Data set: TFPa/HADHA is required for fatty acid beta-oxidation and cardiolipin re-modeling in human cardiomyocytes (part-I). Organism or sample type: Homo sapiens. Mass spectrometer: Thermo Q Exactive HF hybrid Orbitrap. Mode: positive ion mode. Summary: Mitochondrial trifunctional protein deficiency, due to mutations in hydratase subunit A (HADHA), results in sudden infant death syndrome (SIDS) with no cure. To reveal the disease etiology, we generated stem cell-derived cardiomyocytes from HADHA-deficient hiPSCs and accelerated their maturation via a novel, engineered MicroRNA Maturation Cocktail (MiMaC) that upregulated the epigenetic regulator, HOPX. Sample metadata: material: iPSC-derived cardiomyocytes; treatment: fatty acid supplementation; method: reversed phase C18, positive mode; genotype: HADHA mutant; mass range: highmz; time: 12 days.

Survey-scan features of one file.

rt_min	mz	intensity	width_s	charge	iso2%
4.05	1202.6606	5.6e4	3	-	-
4.05	1521.4578	5.3e4	2	1	-
4.05	1814.9882	5.0e4	2	-	-
4.05	1575.5983	5.0e4	2	-	-
4.05	1605.9432	4.9e4	3	-	-
4.05	1531.9475	4.7e4	2	2	-
4.05	1205.6705	4.1e4	3	-	-
4.05	1738.5874	4.1e4	1	2	-
4.05	1512.9719	9.7e4	2	2	-
4.05	1814.0075	4.6e4	3	-	-
4.06	1534.9534	1.5e5	2	2	-
4.06	1787.5321	4.9e4	3	-	-
4.06	1615.9311	4.2e4	3	2	-
4.06	1518.0522	1.7e5	2	1	42
4.06	1523.9615	1.4e5	2	2	-
4.06	1608.9550	1.3e5	3	1	-
4.06	1996.2297	1.1e5	3	1	59
4.06	1350.0810	1.0e5	1	1	39
4.06	1597.9637	9.4e4	3	-	-
4.06	1598.4652	7.2e4	3	-	-
4.06	1850.2406	7.0e4	2	1	70
4.06	1284.8748	6.5e4	2	2	-
4.06	1238.9116	6.0e4	3	2	-
4.06	1369.3639	5.9e4	3	-	-
4.06	1587.4648	5.9e4	3	-	-
4.06	1605.4428	5.7e4	3	1	-
4.06	1563.9308	5.5e4	2	2	-
4.06	1266.6800	5.5e4	4	-	-
4.06	1521.9565	5.5e4	2	-	-
4.06	1974.2291	4.9e4	3	-	-
4.06	1497.0725	4.8e4	2	1	-
4.06	1618.9412	4.7e4	3	2	-
4.06	1377.0438	4.6e4	1	1	-
4.06	1872.2224	4.5e4	2	1	76
4.06	1228.6089	4.3e4	3	1	-
4.06	1296.6612	4.3e4	4	-	-
4.06	1620.9500	4.2e4	2	-	-
4.06	1947.2230	4.1e4	2	1	-
4.06	1289.9461	4.1e4	2	1	-
4.07	1540.0361	5.1e4	2	1	-
4.07	1290.4488	4.7e4	3	-	-
4.11	1216.9023	7.6e4	4	2	-
4.12	1218.4075	4.2e4	4	-	-
4.12	1268.4379	4.4e4	4	-	-
4.14	1201.7205	8.2e4	3	1	34
4.14	1245.7737	5.0e4	4	1	-
4.14	1223.7028	4.5e4	2	-	-
4.14	1267.7542	1.9e5	2	1	29
4.15	1602.0136	9.9e4	3	1	-
4.15	1424.0950	6.7e4	2	1	38
4.15	1492.0327	7.3e4	2	1	-
4.15	1652.0133	4.6e4	2	-	-
4.15	1470.0597	1.0e5	2	1	62
4.15	1600.0070	8.8e4	3	1	-
4.15	1402.1236	7.7e4	2	1	45
4.15	1536.0357	5.3e4	2	1	-
4.15	1572.0184	4.7e4	2	-	-
4.16	1520.0789	5.7e5	2	1	50
4.16	1542.0510	3.7e5	2	1	60
4.16	1379.0627	1.5e5	2	1	38
4.16	1566.0299	9.6e4	2	1	-
4.16	1609.9850	7.5e4	2	1	-
4.16	1542.5480	7.0e4	2	1	41
4.16	1401.0418	5.4e4	2	1	-
4.16	1641.0218	5.3e4	3	-	-
4.16	1494.0512	5.2e4	3	-	-
4.16	1601.5214	4.9e4	2	1	59
4.16	1717.9620	4.7e4	3	1	96
4.16	1604.9898	4.5e4	3	-	-
4.16	1429.0796	4.1e4	2	1	46
4.16	1498.0923	9.6e4	2	1	66
4.16	1588.0077	9.3e4	2	1	-
4.16	1642.0651	6.9e4	2	-	-
4.16	1616.0454	2.6e5	2	1	52
4.16	1497.0150	2.6e5	2	-	-
4.16	1638.0252	2.2e5	2	1	63
4.16	1497.9991	1.9e5	2	1	15
4.16	1518.9970	1.8e5	2	-	-
4.16	1475.0325	1.7e5	2	1	46
4.16	1547.0228	9.9e4	3	1	-
4.16	1356.0092	8.8e4	2	1	38
4.16	1545.0447	8.6e4	2	-	-
4.16	1526.0486	6.6e4	3	-	-
4.16	1653.9932	5.9e4	2	1	64
4.16	1632.0060	5.0e4	2	1	-
4.17	1660.0075	2.0e5	2	1	64
4.17	1246.9236	1.4e5	3	1	-
4.17	1245.9203	1.1e5	4	-	-
4.17	1569.0167	1.1e5	3	-	-
4.17	1595.0596	9.0e4	3	-	-
4.17	1247.4247	8.4e4	3	-	-
4.17	1686.0126	6.2e4	3	1	66
4.17	1406.0228	5.7e4	2	1	42
4.17	1674.0079	4.9e4	3	1	-
4.17	1627.0181	4.2e4	3	-	-
4.17	1575.0505	4.1e4	2	1	81
4.17	1643.0508	6.2e4	3	1	-
4.17	1597.0546	7.8e4	3	1	51
4.18	1411.7939	1.9e5	3	1	38
4.18	1619.0540	6.6e4	5	1	37
